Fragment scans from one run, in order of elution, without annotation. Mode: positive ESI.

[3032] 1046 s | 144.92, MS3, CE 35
m/z	58.907	70.886	81.173	84.908	86.911	97.072	98.962	100.932	108.886	114.851	126.926
Abundance	3.4	8.6	2.0	55.8	2.4	3.8	27.0	7.7	2.6	18.3	100.0

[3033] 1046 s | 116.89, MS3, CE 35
m/z	68.972	70.763	98.935
Abundance	12.4	14.3	100.0

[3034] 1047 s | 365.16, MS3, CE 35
m/z	185.194	203.109	245.140	305.055	347.258
Abundance	3.3	15.5	9.7	100.0	83.6

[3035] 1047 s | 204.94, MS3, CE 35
m/z	105.187	120.822	131.081	133.376	134.969	149.083	151.011	158.983	160.960	163.129	168.763	177.119	186.920
Abundance	4.6	14.8	2.6	3.0	16.5	25.0	2.0	5.2	14.5	9.2	19.9	74.3	100.0

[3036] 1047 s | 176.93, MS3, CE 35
m/z	141.022	146.751	149.089	159.028
Abundance	22.5	18.3	100.0	25.3

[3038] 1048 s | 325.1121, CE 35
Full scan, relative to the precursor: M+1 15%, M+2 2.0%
m/z	126.965	134.864	144.903	162.821	217.149	222.821	228.939	240.866	246.959	253.048	258.725	268.152	269.207	271.001	288.850	307.097
Abundance	5.3	2.2	11.0	20.2	2.8	2.6	5.6	6.7	4.2	7.3	21.6	16.7	9.9	25.4	100.0	29.2

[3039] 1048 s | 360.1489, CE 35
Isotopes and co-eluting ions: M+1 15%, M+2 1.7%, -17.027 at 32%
m/z	144.943	162.926	179.991	197.922	258.993	289.112	306.791	324.173	325.001	342.371	343.067
Abundance	3.0	3.0	3.8	2.5	2.0	11.0	8.6	10.7	100.0	30.2	67.6

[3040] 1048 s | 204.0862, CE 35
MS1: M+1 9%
m/z	60.035	83.930	95.989	97.075	109.006	113.948	125.889	126.956	137.964	143.893	144.942	149.903	156.052	162.099	167.969	174.072	185.991	187.023
Abundance	2.6	4.4	14.1	3.7	2.2	56.6	35.1	9.8	26.9	51.8	13.4	5.7	19.5	4.8	100.0	2.3	61.2	6.0

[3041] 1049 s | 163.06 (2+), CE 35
m/z	84.947	96.932	102.832	107.063	114.872	116.905	126.993	134.896	144.951
Abundance	3.3	7.7	6.3	2.1	8.0	90.2	12.1	34.3	100.0

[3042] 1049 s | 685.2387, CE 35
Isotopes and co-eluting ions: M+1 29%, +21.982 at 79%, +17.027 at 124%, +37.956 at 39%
m/z	204.979	307.825	325.311	343.072	437.824	451.412	486.847	522.568	523.583	551.366	570.937	575.908	595.332	648.659	649.291	666.660	667.319
Abundance	9.0	13.8	5.6	84.5	4.8	21.4	11.6	23.6	10.0	10.2	31.1	8.9	12.8	29.2	9.2	100.0	38.5

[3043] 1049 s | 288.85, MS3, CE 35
m/z	122.976	140.639	143.099	144.878	162.944	165.146	181.137	185.322	187.146	193.269	195.212	199.313	203.154	207.046	211.073	213.229	214.882	222.824	224.962	227.186	229.020	241.110	242.415	243.072	245.148	253.192	261.218	271.108
Abundance	3.3	2.6	7.7	14.9	3.5	3.9	4.4	5.6	3.8	3.1	5.7	5.3	18.8	16.7	35.8	3.8	7.7	14.7	8.0	3.8	12.9	14.3	2.6	6.4	5.4	69.6	3.9	100.0

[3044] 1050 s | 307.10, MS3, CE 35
m/z	96.987	113.081	128.893	141.095	145.074	152.766	163.048	171.212	175.165	182.986	194.720	198.885	210.993	216.870	219.049	222.892	225.075	229.162	240.999	243.055	247.107	253.178	258.853	261.427	271.014	277.026	279.025	289.130
Abundance	2.5	11.4	6.6	3.6	7.6	4.2	4.4	4.9	9.9	3.5	3.1	17.1	5.8	9.1	10.2	3.2	3.6	13.3	21.5	9.9	5.7	7.1	31.6	9.3	27.7	10.5	12.0	100.0

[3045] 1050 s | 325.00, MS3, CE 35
m/z	127.184	144.898	163.042	216.828	258.761	270.130	271.071	276.718	288.209	288.925	306.801
Abundance	17.2	6.8	73.0	6.6	16.3	3.6	21.0	2.9	21.6	100.0	13.6

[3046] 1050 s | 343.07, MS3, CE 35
m/z	162.984	193.197	227.239	307.075	323.634	324.959
Abundance	10.0	10.1	14.8	19.3	4.3	100.0

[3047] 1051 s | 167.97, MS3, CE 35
m/z	108.886	109.911	121.911	125.318	125.944	126.880	137.959	140.016	149.961
Abundance	2.4	100.0	11.4	14.2	79.1	24.0	44.4	2.6	42.0

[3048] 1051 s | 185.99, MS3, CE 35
m/z	96.044	97.024	110.158	113.929	125.976	127.025	138.130	143.937	155.958	156.744	167.970
Abundance	2.9	2.3	5.5	6.0	56.0	5.3	6.2	15.5	39.6	2.3	100.0

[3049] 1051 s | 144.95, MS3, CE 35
m/z	69.019	70.916	72.952	74.729	82.883	84.935	86.883	98.936	100.889	102.844	108.983	115.105	126.977
Abundance	3.3	10.4	2.7	2.3	2.2	22.7	2.9	15.6	6.8	2.2	2.4	18.8	100.0

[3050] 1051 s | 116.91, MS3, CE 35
m/z	68.966	70.935	72.967	98.929
Abundance	12.0	10.9	8.6	100.0

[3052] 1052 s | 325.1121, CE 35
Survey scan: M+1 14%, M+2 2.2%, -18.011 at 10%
m/z	126.981	135.026	144.909	162.809	216.916	229.097	240.880	246.983	252.939	258.100	258.966	268.171	269.283	271.017	288.857	306.970
Abundance	7.2	3.3	9.6	16.5	3.1	4.4	5.0	5.4	7.8	3.9	17.0	12.4	9.2	24.1	100.0	28.3

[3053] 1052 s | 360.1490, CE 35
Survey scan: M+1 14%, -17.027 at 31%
m/z	162.868	180.043	258.938	276.797	289.064	306.139	306.860	324.383	325.008	342.292	342.918
Abundance	4.8	4.1	3.7	5.1	11.0	2.1	9.4	28.3	100.0	30.5	76.2

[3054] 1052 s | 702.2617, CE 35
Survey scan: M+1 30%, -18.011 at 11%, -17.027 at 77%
m/z	471.516	606.361
Abundance	69.6	100.0

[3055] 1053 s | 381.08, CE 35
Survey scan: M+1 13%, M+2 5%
m/z	162.946	187.135	189.135	190.189	201.049	219.069	229.148	244.095	279.102	284.218	287.293	289.336	291.258	298.986	303.068	320.971	324.003	328.015	332.132	335.076	339.299	345.149	348.873	349.917	351.296	353.153	363.273	372.258
Abundance	6.4	4.7	36.0	5.2	71.7	37.5	11.8	8.9	10.2	4.4	6.7	27.8	41.4	15.4	8.2	11.6	3.7	16.3	5.0	3.7	14.6	55.6	4.0	12.8	7.1	9.8	100.0	4.7

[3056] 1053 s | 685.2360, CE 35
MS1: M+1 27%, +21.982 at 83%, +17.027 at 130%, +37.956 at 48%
m/z	468.433	514.498	566.285	572.408	666.845	668.306
Abundance	33.4	100.0	16.6	54.6	94.6	27.3

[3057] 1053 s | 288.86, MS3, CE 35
m/z	84.836	109.062	126.904	129.084	144.761	152.962	156.984	159.179	166.964	170.943	173.050	175.048	192.923	198.931	200.870	202.995	205.281	207.078	214.942	217.411	222.841	225.072	229.026	235.057	242.952	252.950	258.956	270.998
Abundance	5.3	3.2	37.0	4.2	5.4	5.1	3.4	4.4	6.8	4.3	13.6	7.7	6.7	4.7	3.8	19.7	8.1	5.9	17.5	3.9	10.0	10.8	26.7	21.0	15.4	74.4	12.6	100.0

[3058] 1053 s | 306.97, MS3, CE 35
m/z	153.184	157.019	163.156	198.987	211.137	216.733	219.091	220.099	229.142	231.147	235.097	240.925	242.907	247.196	250.970	253.275	258.974	261.060	271.162	277.156	279.177	289.128
Abundance	12.9	7.5	3.6	10.5	6.1	6.6	20.4	8.9	29.6	3.6	8.5	14.0	23.9	3.1	8.0	12.3	8.0	13.9	47.9	22.4	20.1	100.0

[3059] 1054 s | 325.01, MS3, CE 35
m/z	75.191	97.102	127.106	144.562	162.871	198.984	246.683	258.697	266.939	270.816	288.643	306.851
Abundance	29.8	9.1	5.3	24.9	76.7	8.6	32.6	4.3	15.4	43.3	100.0	25.3

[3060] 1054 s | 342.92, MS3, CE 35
m/z	163.358	198.316	247.297	250.065	286.189	287.170	314.293	323.379	324.532
Abundance	8.8	9.6	15.4	27.8	25.3	19.6	6.8	6.4	100.0

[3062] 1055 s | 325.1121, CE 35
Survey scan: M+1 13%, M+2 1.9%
m/z	126.963	135.045	144.952	162.886	216.912	229.083	240.911	246.962	252.940	258.181	258.895	268.146	269.120	271.012	288.829	294.945	307.174
Abundance	4.8	2.2	9.1	18.5	3.7	4.6	5.6	4.9	6.4	2.9	15.1	8.0	10.1	25.3	100.0	2.2	29.7

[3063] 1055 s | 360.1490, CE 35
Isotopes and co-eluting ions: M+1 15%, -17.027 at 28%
m/z	162.815	179.984	197.939	258.837	276.850	288.885	306.341	306.968	324.187	324.990	342.296	343.011
Abundance	2.3	3.2	2.1	2.6	3.2	13.0	2.4	10.4	11.3	100.0	25.6	74.5

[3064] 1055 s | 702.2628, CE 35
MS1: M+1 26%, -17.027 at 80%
m/z	271.001	419.348	440.136	522.176	531.023	649.140	658.554	684.788	685.617
Abundance	17.2	100.0	34.1	18.7	32.5	15.1	37.1	84.0	43.4

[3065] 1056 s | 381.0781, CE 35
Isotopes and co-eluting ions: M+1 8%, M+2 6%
m/z	140.914	166.117	201.028	219.028	235.092	272.786	279.326	281.724	290.206	291.198	313.273	319.178	320.976	327.379	329.147	334.415	335.219	336.853	338.249	345.057	353.308	357.976	363.287	365.749
Abundance	2.1	2.3	11.0	26.8	3.3	3.6	3.4	16.8	100.0	30.1	2.1	4.0	10.4	2.1	2.5	4.7	2.6	2.2	2.8	6.6	2.6	6.7	38.3	9.0

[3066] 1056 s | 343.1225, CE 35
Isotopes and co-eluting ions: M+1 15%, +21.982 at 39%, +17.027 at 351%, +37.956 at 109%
m/z	163.121	180.871	199.919	246.936	272.323	283.132	289.982	300.925	306.970	324.853	325.732
Abundance	3.9	3.7	3.1	2.5	3.4	3.1	3.5	2.3	11.4	100.0	3.4

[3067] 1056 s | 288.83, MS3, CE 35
m/z	97.177	115.016	116.877	126.882	145.025	146.780	153.181	160.691	165.045	186.777	191.269	193.080	207.075	211.058	215.032	225.101	229.222	235.012	240.044	241.047	243.129	253.002	261.113	268.553	271.112
Abundance	8.3	5.1	8.4	14.7	13.5	4.4	5.1	3.8	5.8	8.5	4.9	9.6	15.4	15.9	4.6	10.6	14.9	6.4	2.1	3.6	21.7	82.3	5.3	2.5	100.0

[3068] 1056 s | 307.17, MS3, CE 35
m/z	147.333	163.086	170.713	174.480	198.982	219.059	223.010	224.895	229.058	231.137	233.150	240.897	242.860	247.121	253.339	259.072	261.190	263.170	265.016	271.116	277.113	279.121	288.988
Abundance	4.1	5.4	3.3	3.2	13.4	11.2	3.6	6.0	41.5	5.2	3.7	25.7	11.4	8.4	2.9	14.3	13.5	6.5	10.7	40.0	3.0	4.8	100.0

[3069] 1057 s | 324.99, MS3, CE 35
m/z	126.979	144.841	162.774	223.100	258.681	270.887	276.992	288.872	307.048
Abundance	17.0	16.7	100.0	18.9	11.7	28.1	6.4	97.6	12.0

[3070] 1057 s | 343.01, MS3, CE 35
m/z	248.062	314.476	324.915
Abundance	3.4	7.4	100.0

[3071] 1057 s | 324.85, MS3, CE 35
m/z	109.103	180.984	190.959	210.013	233.286	237.257	241.251	259.004	263.202	265.135	271.385	278.429	279.205	281.057	282.160	289.094	297.311	306.074	307.211
Abundance	14.5	26.3	6.5	10.2	14.8	44.0	9.5	10.6	13.0	28.6	77.7	28.0	85.1	14.0	15.9	26.9	79.6	18.4	100.0

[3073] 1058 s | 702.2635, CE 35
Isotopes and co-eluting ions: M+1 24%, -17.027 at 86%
m/z	602.891	648.754	684.903
Abundance	55.0	100.0	52.7

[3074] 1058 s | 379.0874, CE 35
m/z	177.060	195.122	201.148	217.054	219.152	270.803	277.348	288.849	291.125	303.285	307.130	310.351	316.821	320.955	324.820	326.812	336.087	345.185	349.128	362.683
Abundance	5.5	8.0	51.8	13.2	37.1	21.2	4.6	13.1	49.6	5.2	3.4	10.9	6.7	16.9	22.8	5.9	2.5	21.6	24.4	100.0

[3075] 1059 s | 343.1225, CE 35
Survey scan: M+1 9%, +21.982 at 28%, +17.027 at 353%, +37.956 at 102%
m/z	162.939	180.840	253.100	271.180	273.996	276.708	279.150	288.967	290.105	296.941	306.225	307.091	324.918
Abundance	6.8	6.9	2.3	3.5	3.1	3.4	2.2	6.0	6.0	3.6	3.2	8.1	100.0

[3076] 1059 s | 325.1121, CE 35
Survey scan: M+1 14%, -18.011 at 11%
m/z	163.892	213.179	236.063	259.936	268.178	269.163	270.262	271.895	280.130	284.170	286.105	290.084	308.311
Abundance	3.2	2.1	3.8	2.8	22.4	100.0	17.1	13.1	2.0	2.5	4.0	33.4	9.6

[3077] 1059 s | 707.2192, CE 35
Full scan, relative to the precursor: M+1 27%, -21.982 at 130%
m/z	365.181	535.094	545.243
Abundance	100.0	2.8	7.3

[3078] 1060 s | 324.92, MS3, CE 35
m/z	170.998	183.328	193.174	219.305	251.277	252.850	261.011	263.119	264.210	269.175	272.197	279.398	283.086	288.463	296.730	297.533	307.130
Abundance	16.6	42.9	18.3	7.6	18.5	19.9	10.6	16.8	9.7	47.9	8.5	29.3	58.5	37.5	27.4	48.6	100.0

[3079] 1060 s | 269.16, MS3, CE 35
m/z	167.185	197.397	212.098	213.047	253.193
Abundance	2.6	2.3	23.2	100.0	10.2

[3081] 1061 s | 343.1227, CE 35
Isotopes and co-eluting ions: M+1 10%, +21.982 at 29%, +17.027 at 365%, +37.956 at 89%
m/z	162.826	180.895	229.045	253.156	258.743	267.074	271.081	276.810	283.181	288.919	290.097	297.272	307.186	324.966	326.053	331.786
Abundance	9.1	2.4	2.9	3.7	2.0	2.9	3.1	2.6	2.4	3.8	4.9	2.1	8.7	100.0	5.6	2.1

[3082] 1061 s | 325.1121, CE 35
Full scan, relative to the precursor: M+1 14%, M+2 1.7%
m/z	144.958	212.127	229.819	235.142	259.926	268.151	269.223	270.193	271.922	289.866	308.127
Abundance	2.2	2.4	3.0	3.0	3.3	21.5	100.0	16.3	2.4	22.8	10.1

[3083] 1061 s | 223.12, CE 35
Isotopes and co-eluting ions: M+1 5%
m/z	96.915	124.872	126.877	144.860	149.059	158.917	161.184	162.908	166.983	168.983	176.986	179.026	180.971	186.927	193.015	195.055	204.953	206.158	207.050
Abundance	5.4	2.2	2.3	4.7	3.2	9.3	2.2	17.2	2.5	5.3	44.4	2.6	4.3	26.3	7.2	9.0	100.0	2.2	3.5

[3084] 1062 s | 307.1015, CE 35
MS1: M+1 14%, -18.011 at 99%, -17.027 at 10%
m/z	126.926	145.017	162.993	180.958	199.007	211.097	217.105	219.015	223.084	225.000	229.093	240.894	243.092	247.036	253.102	258.988	261.065	265.105	271.135	277.042	278.065	279.116	289.009
Abundance	5.9	8.1	11.2	4.9	6.1	3.2	4.2	3.6	3.1	4.0	7.0	6.0	5.3	8.3	5.2	2.9	14.2	2.1	26.0	3.9	2.1	5.7	100.0

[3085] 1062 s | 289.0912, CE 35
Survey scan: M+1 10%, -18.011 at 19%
m/z	98.954	117.044	126.983	144.921	151.022	162.836	169.007	173.034	199.012	199.907	200.762	205.083	208.077	210.980	223.052	225.083	228.896	233.111	235.021	240.912	243.065	247.101	253.048	259.064	261.084	271.026	279.992
Abundance	4.1	3.3	14.3	11.8	2.9	6.8	3.3	3.2	11.8	2.4	3.8	2.4	18.9	7.4	4.5	8.4	11.1	2.1	8.2	8.3	13.6	3.4	27.8	3.7	11.2	100.0	76.0

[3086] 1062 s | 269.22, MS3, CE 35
m/z	166.872	192.705	212.192	213.138	253.198
Abundance	4.7	2.1	21.6	100.0	8.0

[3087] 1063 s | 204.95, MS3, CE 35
m/z	111.072	120.567	130.930	134.921	145.040	146.671	149.070	158.749	159.371	162.873	168.879	174.170	174.982	177.091	187.071
Abundance	2.8	6.0	3.2	5.2	6.3	5.9	20.9	11.8	4.5	27.3	7.7	4.4	4.9	100.0	34.1

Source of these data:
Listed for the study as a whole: food metagenome, blank sample
Acquired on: LTQ-FT (Thermo Fisher Scientific)
Run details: organism: food metagenome; food: Lactic acid bacteria beverages
Data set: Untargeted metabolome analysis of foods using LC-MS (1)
